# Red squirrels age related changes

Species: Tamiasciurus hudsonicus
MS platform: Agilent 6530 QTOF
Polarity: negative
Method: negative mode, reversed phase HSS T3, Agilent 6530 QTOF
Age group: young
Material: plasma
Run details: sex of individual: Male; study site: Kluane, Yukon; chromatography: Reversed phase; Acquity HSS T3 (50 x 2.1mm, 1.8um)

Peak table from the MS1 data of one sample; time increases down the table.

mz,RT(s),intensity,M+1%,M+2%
801.561,1481,2.0e3,-,-
403.166,1481,1.9e3,-,-
877.553,1481,1.8e3,-,-
981.738,1481,1.7e3,-,-
975.749,1481,1.6e3,65,52
180.900,1481,1.6e3,-,-
117.928,1481,1.6e3,-,-
929.699,1481,1.5e3,69,-
895.562,1481,1.5e3,-,-
619.291,1481,1.4e3,-,-
599.322,1481,1.4e3,-,-
849.587,1481,1.4e3,-,-
710.514,1482,8.4e3,48,-
832.528,1482,7.7e3,-,-
712.527,1482,3.4e3,62,-
110.976,1482,3.3e3,-,-
571.292,1482,2.8e3,36,-
751.539,1482,2.6e3,-,-
920.577,1482,2.1e3,-,-
351.252,1482,2.1e3,-,-
477.303,1482,2.1e3,-,-
323.219,1482,2.0e3,-,-
293.178,1482,1.5e3,-,-
142.928,1482,1.3e3,-,-
870.447,1482,9.7e3,52,55
826.560,1482,5.9e3,57,-
478.295,1482,4.9e3,30,-
362.237,1482,4.1e3,21,-
307.194,1482,3.1e3,20,-
221.947,1482,2.3e3,-,-
543.283,1482,2.1e3,43,-
718.541,1482,1.6e3,-,-
118.925,1482,1.4e3,-,-
207.967,1482,1.4e3,-,-
731.540,1482,1.3e3,-,-
518.289,1483,4.4e3,-,-
771.527,1483,3.6e3,-,-
760.531,1483,3.6e3,-,-
793.541,1483,3.4e3,-,-
836.564,1483,3.3e3,-,-
326.188,1483,3.0e3,-,-
421.227,1483,2.6e3,26,-
225.061,1483,2.3e3,-,-
509.288,1483,2.2e3,27,-
717.542,1483,1.9e3,-,-
391.288,1483,1.6e3,39,-
530.275,1483,1.6e3,-,-
868.447,1483,1.5e3,-,-
134.892,1483,3.7e3,-,-
562.296,1483,3.6e3,36,-
908.571,1483,3.4e3,55,22
591.460,1483,2.8e3,45,-
134.865,1483,2.6e3,-,-
504.257,1483,2.5e3,52,39
512.282,1483,2.4e3,-,-
128.950,1483,2.3e3,-,-
98.939,1483,2.2e3,-,-
691.530,1483,2.2e3,48,-
906.595,1483,2.1e3,74,-
513.284,1483,1.6e3,-,-
658.559,1484,2.1e3,-,-
566.251,1484,1.6e3,-,-
787.565,1484,1.4e3,-,-
552.272,1484,1.3e3,-,-
766.647,1484,7.0e3,44,-
846.553,1484,5.1e3,46,16
618.523,1484,3.3e3,47,36
132.868,1485,2.3e3,-,-
786.563,1485,2.5e3,-,-
231.931,1486,1.9e3,-,-
163.898,1486,1.7e3,-,-
884.562,1487,9.6e3,-,-
806.549,1487,9.4e3,46,50
174.955,1487,3.6e3,-,-
902.523,1487,1.6e3,-,-
796.518,1487,1.3e3,-,-
217.952,1489,9.4e3,21,-
922.580,1489,5.3e3,51,17
844.564,1489,5.3e3,57,-
586.498,1489,5.0e3,36,34
159.948,1489,2.2e3,-,-
880.588,1489,2.1e3,56,-
820.562,1489,1.9e3,-,-
129.936,1490,6.7e3,-,-
802.580,1490,3.9e3,-,-
836.577,1490,1.8e3,-,-
147.927,1490,1.6e3,-,-
940.545,1490,1.5e3,43,34
173.927,1490,7.3e3,-,-
801.610,1491,3.7e3,-,-
788.580,1491,5.0e3,49,-
896.460,1492,1.8e3,66,68
780.553,1493,1.4e3,-,-
515.289,1494,7.1e3,32,45
686.513,1494,2.4e3,45,20
796.547,1495,9.9e3,43,-
513.288,1495,1.3e3,-,-
837.649,1495,7.5e3,-,-
754.542,1495,3.0e3,52,-
767.649,1495,2.3e3,29,-
890.527,1495,2.3e3,66,-
757.705,1496,4.1e3,49,16
818.641,1496,3.4e3,71,32
470.287,1496,2.2e3,44,-
840.645,1496,2.1e3,49,-
413.364,1496,1.9e3,-,-
468.286,1496,1.6e3,34,-
798.547,1496,2.9e3,49,-
467.286,1496,2.5e3,50,23
403.334,1496,2.2e3,26,40
540.312,1497,4.2e3,48,17
554.293,1497,1.4e3,37,-
777.606,1497,1.9e3,-,-
940.547,1497,1.8e3,40,-
862.546,1497,1.7e3,51,48
174.955,1498,3.6e3,-,-
802.566,1498,1.6e3,51,-
828.573,1498,4.3e3,-,-
906.583,1498,2.1e3,58,22
946.579,1499,5.6e3,52,21
868.565,1499,5.5e3,56,55
231.931,1499,2.1e3,-,-
217.952,1499,9.0e3,20,-
129.936,1499,6.9e3,-,-
163.897,1499,1.7e3,-,-
159.946,1499,1.6e3,-,-
144.923,1500,7.8e3,19,-
173.927,1500,7.4e3,-,-
789.611,1500,4.8e3,-,-
134.890,1500,1.4e3,-,-
842.593,1500,5.8e3,53,-
818.583,1500,3.0e3,57,-
147.927,1500,1.8e3,-,-
814.598,1501,8.5e3,49,21
898.580,1501,7.2e3,52,21
339.200,1501,3.2e3,-,-
672.579,1501,2.4e3,46,-
885.547,1501,1.4e3,-,-
752.633,1501,2.5e3,54,-
834.539,1501,2.4e3,-,-
786.549,1501,1.4e3,54,-
649.460,1501,1.3e3,57,47
824.571,1501,1.3e3,-,-
916.537,1502,1.8e3,79,-
659.490,1502,4.3e3,49,22
754.545,1502,3.4e3,42,-
778.545,1503,2.0e3,53,-
780.554,1503,1.9e3,44,19
922.579,1503,1.9e3,-,-
688.529,1503,1.4e3,46,-
903.600,1503,2.2e3,78,28
746.548,1503,1.5e3,-,-
844.566,1504,8.0e3,53,47
940.538,1504,1.3e3,60,28
951.839,1505,1.3e3,69,-
916.523,1506,1.5e3,-,-
762.544,1508,5.5e3,55,20
816.557,1508,1.5e3,53,-
744.896,1510,2.0e3,-,-
842.468,1511,2.0e3,49,-
780.556,1512,2.6e3,55,25
810.528,1512,3.6e3,54,-
834.557,1513,1.8e3,-,-
134.865,1513,1.6e3,-,-
844.582,1513,1.6e3,55,-
916.540,1513,2.9e3,70,-
642.567,1513,2.4e3,49,-
800.621,1513,1.5e3,52,-
834.537,1514,2.1e3,40,-
826.589,1514,1.6e3,48,-
948.593,1514,1.4e3,55,-
415.226,1514,1.8e3,29,-
792.555,1515,8.9e3,51,-
738.544,1515,8.5e3,43,15
764.576,1515,2.9e3,50,-
966.562,1515,2.2e3,-,-
756.554,1515,2.8e3,55,23
132.868,1516,1.7e3,-,-
709.503,1516,1.3e3,-,-
812.578,1516,2.0e3,51,-
788.579,1516,1.6e3,-,-
887.570,1517,5.7e3,68,-
802.587,1517,2.6e3,53,-
103.937,1517,1.4e3,-,-
768.553,1517,1.0e4,48,-
730.539,1517,7.5e3,48,13
808.564,1517,5.5e3,50,56
770.568,1517,4.7e3,38,-
859.561,1517,3.6e3,-,-
904.536,1517,1.8e3,57,-
714.544,1518,7.6e3,45,-
886.579,1518,6.3e3,-,-
218.955,1518,2.9e3,-,-
102.940,1518,2.0e3,-,-
954.566,1518,1.5e3,53,-
362.946,1519,2.7e3,-,-
889.567,1519,1.5e3,-,-
804.578,1520,3.0e3,45,-
231.931,1520,2.9e3,-,-
115.956,1520,1.6e3,-,-
